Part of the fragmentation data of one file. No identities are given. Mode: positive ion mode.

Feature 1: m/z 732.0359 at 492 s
mz <- c(184.073)
intensity <- c(100)

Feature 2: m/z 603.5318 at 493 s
mz <- c(73.015, 74.875, 88.058, 155.050, 204.106, 390.095, 603.529)
intensity <- c(61, 69, 74, 64, 100, 94, 95)

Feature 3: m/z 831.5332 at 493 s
mz <- c(73.883, 94.065, 95.993, 137.100, 145.023, 184.073, 185.076, 218.836, 228.127, 432.283, 733.558)
intensity <- c(10, 10, 11, 12, 11, 100, 23, 10, 11, 12, 24)

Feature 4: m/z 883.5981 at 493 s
mz <- c(122.948, 160.041, 268.326, 320.379, 345.168, 604.534, 605.538, 606.540, 625.012)
intensity <- c(23, 26, 26, 26, 29, 63, 42, 100, 30)

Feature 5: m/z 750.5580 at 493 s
mz <- c(73.954, 170.127, 184.072, 436.891, 520.189, 750.551)
intensity <- c(10, 11, 100, 12, 11, 13)

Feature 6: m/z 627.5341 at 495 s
mz <- c(63.939, 147.072, 341.303, 341.348, 381.845, 540.219, 627.525)
intensity <- c(60, 59, 100, 65, 57, 71, 83)

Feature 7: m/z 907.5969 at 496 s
mz <- c(70.022, 223.040, 470.517, 559.344, 628.532, 629.537, 630.538)
intensity <- c(20, 23, 24, 28, 53, 45, 100)

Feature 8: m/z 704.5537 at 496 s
mz <- c(184.073, 185.076, 704.552)
intensity <- c(100, 4, 5)

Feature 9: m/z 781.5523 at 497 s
mz <- c(62.904, 86.096, 108.863, 136.943, 146.981, 184.073, 229.798, 426.749, 598.488, 645.248, 722.482, 781.542)
intensity <- c(18, 28, 22, 21, 74, 100, 22, 26, 86, 23, 31, 94)

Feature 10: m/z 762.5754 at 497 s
mz <- c(184.073, 186.077, 577.517)
intensity <- c(8, 4, 100)

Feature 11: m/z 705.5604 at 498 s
mz <- c(184.073, 185.076)
intensity <- c(100, 3)

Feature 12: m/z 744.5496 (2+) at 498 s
mz <- c(111.352, 124.917, 184.073, 196.073, 276.934, 374.408, 397.981, 663.809, 759.889)
intensity <- c(12, 12, 100, 13, 11, 13, 16, 12, 12)

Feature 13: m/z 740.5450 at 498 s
mz <- c(65.939, 137.866, 138.859, 173.129, 184.073, 302.137, 352.853, 429.081, 506.803, 550.298, 614.596)
intensity <- c(6, 7, 7, 8, 100, 8, 7, 8, 8, 8, 8)

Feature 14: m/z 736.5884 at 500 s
mz <- c(184.073, 185.076, 186.077, 357.975, 583.525)
intensity <- c(100, 7, 12, 3, 3)

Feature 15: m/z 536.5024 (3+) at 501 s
mz <- c(177.782, 205.707, 250.252, 262.252, 280.263, 299.061, 325.774, 399.384, 415.034, 500.482, 503.109, 518.492, 541.982, 660.149)
intensity <- c(3, 3, 4, 100, 17, 28, 4, 5, 5, 12, 14, 88, 4, 5)

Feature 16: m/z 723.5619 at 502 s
mz <- c(91.093, 162.880, 162.919, 184.073, 185.076, 186.076, 216.136, 357.021, 360.259, 364.258, 368.832, 503.144, 514.762, 565.891, 589.077, 699.582, 723.551)
intensity <- c(6, 7, 7, 100, 34, 25, 9, 7, 10, 9, 8, 7, 7, 8, 7, 7, 26)

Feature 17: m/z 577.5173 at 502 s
mz <- c(162.175, 233.166, 243.915, 395.461, 495.811, 509.989, 577.521)
intensity <- c(47, 41, 44, 46, 47, 56, 100)

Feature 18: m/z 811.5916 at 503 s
mz <- c(59.092, 61.920, 63.071, 136.148, 184.073, 185.076, 186.078, 207.999, 227.240, 267.940, 467.110)
intensity <- c(4, 5, 5, 5, 100, 28, 16, 7, 5, 6, 6)

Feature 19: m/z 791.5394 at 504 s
mz <- c(184.073, 185.076, 606.539, 650.521)
intensity <- c(100, 11, 3, 18)

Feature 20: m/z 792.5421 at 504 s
mz <- c(184.073, 185.076, 186.077, 651.516, 778.027)
intensity <- c(100, 17, 9, 9, 3)

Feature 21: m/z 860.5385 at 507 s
mz <- c(82.913, 184.073, 195.063, 207.998, 319.788, 469.540, 553.732, 588.739, 639.068, 765.780)
intensity <- c(18, 37, 24, 100, 21, 20, 20, 22, 24, 22)

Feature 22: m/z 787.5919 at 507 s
mz <- c(55.933, 55.936, 151.980, 184.073, 185.076, 186.078, 308.911, 309.107, 525.336, 787.588)
intensity <- c(5, 5, 6, 100, 32, 17, 7, 6, 7, 16)

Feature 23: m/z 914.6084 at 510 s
mz <- c(78.872, 85.101, 128.124, 154.948, 346.387, 365.829, 637.550)
intensity <- c(30, 57, 39, 41, 37, 41, 100)

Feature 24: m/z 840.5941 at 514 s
mz <- c(205.059, 237.168, 361.829, 415.077, 497.580, 560.793, 563.537)
intensity <- c(17, 14, 15, 15, 15, 15, 100)

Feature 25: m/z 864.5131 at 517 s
mz <- c(92.127, 208.003, 307.869, 339.286, 508.586, 625.518, 841.840)
intensity <- c(16, 14, 17, 25, 18, 100, 22)

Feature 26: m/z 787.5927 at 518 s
mz <- c(87.091, 112.967, 184.073, 185.076, 186.078, 246.140, 264.879, 295.851, 301.100, 398.371, 439.037, 604.101, 717.774)
intensity <- c(4, 4, 100, 30, 21, 4, 6, 4, 5, 4, 4, 6, 5)

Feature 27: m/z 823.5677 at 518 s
mz <- c(63.885, 71.085, 163.975, 184.074, 218.943, 556.022, 563.534, 569.379, 663.940)
intensity <- c(21, 40, 24, 100, 36, 26, 63, 27, 26)

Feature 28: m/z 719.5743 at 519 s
mz <- c(184.073, 185.076, 186.078, 290.084, 347.082, 375.446, 450.704, 465.877, 544.206, 719.571)
intensity <- c(100, 16, 7, 4, 4, 4, 3, 3, 4, 6)

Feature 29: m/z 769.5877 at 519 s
mz <- c(70.922, 146.981, 184.073, 185.077, 586.481, 620.096, 628.525, 710.475, 715.870, 748.095)
intensity <- c(5, 19, 100, 17, 13, 6, 6, 15, 7, 8)

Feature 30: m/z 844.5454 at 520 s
mz <- c(92.057, 184.073, 347.775, 362.232, 363.379, 465.152, 487.949, 620.475, 622.590, 626.465, 651.231, 675.414, 746.562)
intensity <- c(9, 100, 13, 11, 11, 12, 12, 12, 12, 12, 12, 12, 24)

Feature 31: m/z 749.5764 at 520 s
mz <- c(79.054, 93.070, 95.085, 121.101, 184.073, 185.076, 186.077, 279.264, 280.271, 364.260, 365.263, 385.272, 386.276, 749.581)
intensity <- c(3, 5, 4, 3, 100, 37, 31, 4, 5, 14, 11, 37, 52, 11)

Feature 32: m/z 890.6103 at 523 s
mz <- c(71.086, 140.966, 224.789, 410.212, 441.739, 478.397, 613.555)
intensity <- c(28, 15, 15, 20, 18, 19, 100)

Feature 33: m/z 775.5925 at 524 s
mz <- c(62.062, 91.053, 93.070, 119.891, 125.028, 176.088, 184.073, 185.076, 186.077, 187.081, 385.272, 386.276, 390.274, 391.278, 775.584)
intensity <- c(4, 6, 5, 4, 4, 4, 100, 32, 29, 5, 29, 37, 10, 8, 13)

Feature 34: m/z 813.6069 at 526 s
mz <- c(90.993, 184.073, 185.077, 186.078, 195.096, 521.231, 705.694, 752.899)
intensity <- c(12, 100, 35, 26, 12, 14, 13, 14)

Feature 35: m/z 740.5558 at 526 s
mz <- c(86.096, 146.981, 176.049, 187.984, 222.819, 651.526, 681.475, 740.548)
intensity <- c(50, 30, 28, 26, 26, 34, 100, 76)

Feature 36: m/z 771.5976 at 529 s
mz <- c(69.996, 97.112, 152.083, 154.158, 159.911, 184.072, 185.076, 186.078, 620.094, 682.675)
intensity <- c(7, 9, 8, 9, 8, 100, 34, 17, 11, 11)

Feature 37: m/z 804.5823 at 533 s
mz <- c(91.929, 184.073, 386.263, 456.231, 523.101, 683.420)
intensity <- c(3, 100, 4, 4, 4, 4)

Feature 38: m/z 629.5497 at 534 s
mz <- c(70.089, 71.086, 209.057, 341.303, 496.848, 600.704)
intensity <- c(54, 53, 52, 100, 57, 65)

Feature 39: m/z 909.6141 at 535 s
mz <- c(109.847, 227.980, 341.303, 342.306, 343.309, 630.550, 632.555)
intensity <- c(16, 20, 24, 28, 28, 24, 100)

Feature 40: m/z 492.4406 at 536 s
mz <- c(56.061, 71.086, 107.049, 149.059, 154.081, 167.071, 419.354, 458.303, 488.889)
intensity <- c(11, 10, 100, 93, 11, 40, 15, 12, 13)

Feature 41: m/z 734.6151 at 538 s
mz <- c(184.073)
intensity <- c(100)

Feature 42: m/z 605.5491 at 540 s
mz <- c(76.984, 116.010, 200.860, 435.428, 605.544)
intensity <- c(19, 25, 19, 25, 100)

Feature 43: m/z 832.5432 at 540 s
mz <- c(184.073, 241.911, 245.963, 272.884, 645.988, 734.566)
intensity <- c(100, 3, 4, 4, 4, 22)

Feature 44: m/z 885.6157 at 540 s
mz <- c(188.960, 346.953, 606.552, 607.550, 608.558)
intensity <- c(12, 16, 86, 50, 100)

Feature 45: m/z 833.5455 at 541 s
mz <- c(59.973, 71.079, 136.970, 184.073, 185.076, 591.403, 735.564, 803.367)
intensity <- c(5, 5, 6, 100, 27, 6, 27, 7)

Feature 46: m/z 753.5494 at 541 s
mz <- c(86.096, 90.923, 94.068, 202.943, 204.768, 216.996, 388.290, 389.292, 452.691, 570.519, 694.506)
intensity <- c(19, 16, 15, 18, 21, 17, 23, 22, 21, 59, 100)

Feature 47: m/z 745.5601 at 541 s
mz <- c(184.073, 185.076)
intensity <- c(100, 13)

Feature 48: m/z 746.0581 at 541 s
mz <- c(146.981, 184.073, 185.076)
intensity <- c(4, 100, 11)

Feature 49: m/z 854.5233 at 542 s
mz <- c(146.981, 180.916, 271.326, 385.898, 440.299, 573.484, 697.468, 756.549)
intensity <- c(39, 22, 21, 21, 22, 26, 39, 100)

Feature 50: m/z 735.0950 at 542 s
mz <- c(184.073, 185.076)
intensity <- c(100, 10)

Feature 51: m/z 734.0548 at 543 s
mz <- c(184.073)
intensity <- c(100)

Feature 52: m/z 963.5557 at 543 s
mz <- c(69.089, 122.979, 211.113, 248.100, 501.557, 605.547, 875.758, 903.861, 917.527)
intensity <- c(10, 16, 13, 14, 15, 100, 15, 16, 15)

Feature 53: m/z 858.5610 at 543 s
mz <- c(184.073, 246.804, 456.991, 471.250, 535.860, 577.254, 760.582)
intensity <- c(100, 3, 4, 4, 4, 4, 18)

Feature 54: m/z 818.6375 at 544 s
mz <- c(184.073, 567.490, 644.513, 760.576)
intensity <- c(100, 4, 5, 11)

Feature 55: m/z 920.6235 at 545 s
mz <- c(71.321, 73.366, 135.770, 156.413, 171.137, 196.275, 643.566)
intensity <- c(11, 9, 9, 10, 11, 10, 100)

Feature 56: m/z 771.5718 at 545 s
mz <- c(86.096, 146.981, 184.073, 185.077, 599.497, 723.499)
intensity <- c(3, 6, 100, 7, 4, 3)

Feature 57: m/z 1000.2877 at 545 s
mz <- c(73.047, 108.011, 125.144, 242.068, 245.122, 299.061, 310.680, 355.069, 356.070, 357.067, 359.029, 429.090, 673.809)
intensity <- c(23, 16, 15, 18, 17, 21, 17, 100, 31, 33, 31, 35, 25)

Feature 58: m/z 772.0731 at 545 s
mz <- c(86.096, 146.981, 184.073, 185.076, 599.500, 723.489)
intensity <- c(5, 9, 100, 6, 4, 4)

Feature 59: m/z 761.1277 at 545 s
mz <- c(184.073, 185.076)
intensity <- c(100, 11)

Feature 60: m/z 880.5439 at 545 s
mz <- c(86.096, 124.089, 146.981, 181.824, 193.180, 203.899, 313.947, 335.831, 344.785, 354.309, 469.068, 540.667, 561.826, 599.495, 619.504, 723.485, 782.561)
intensity <- c(16, 11, 28, 13, 12, 10, 12, 12, 11, 11, 13, 12, 12, 36, 16, 50, 100)

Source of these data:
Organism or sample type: Homo sapiens
Mass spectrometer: Thermo Q Exactive Orbitrap
Study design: Lipidomics of CWR22res prostate cancer cells comparing empty-vector control with THEM6 overexpression. Part of a study of how THEM6 shapes lipid remodelling, especially ether lipids, in castration-resistant prostate cancer. Each line was run in three biological replicates with three injection sets.
Genotype: empty vector control
Extract: butanol-methanol 1:1
Material: prostate cancer cells
Strain: CWR22res
Run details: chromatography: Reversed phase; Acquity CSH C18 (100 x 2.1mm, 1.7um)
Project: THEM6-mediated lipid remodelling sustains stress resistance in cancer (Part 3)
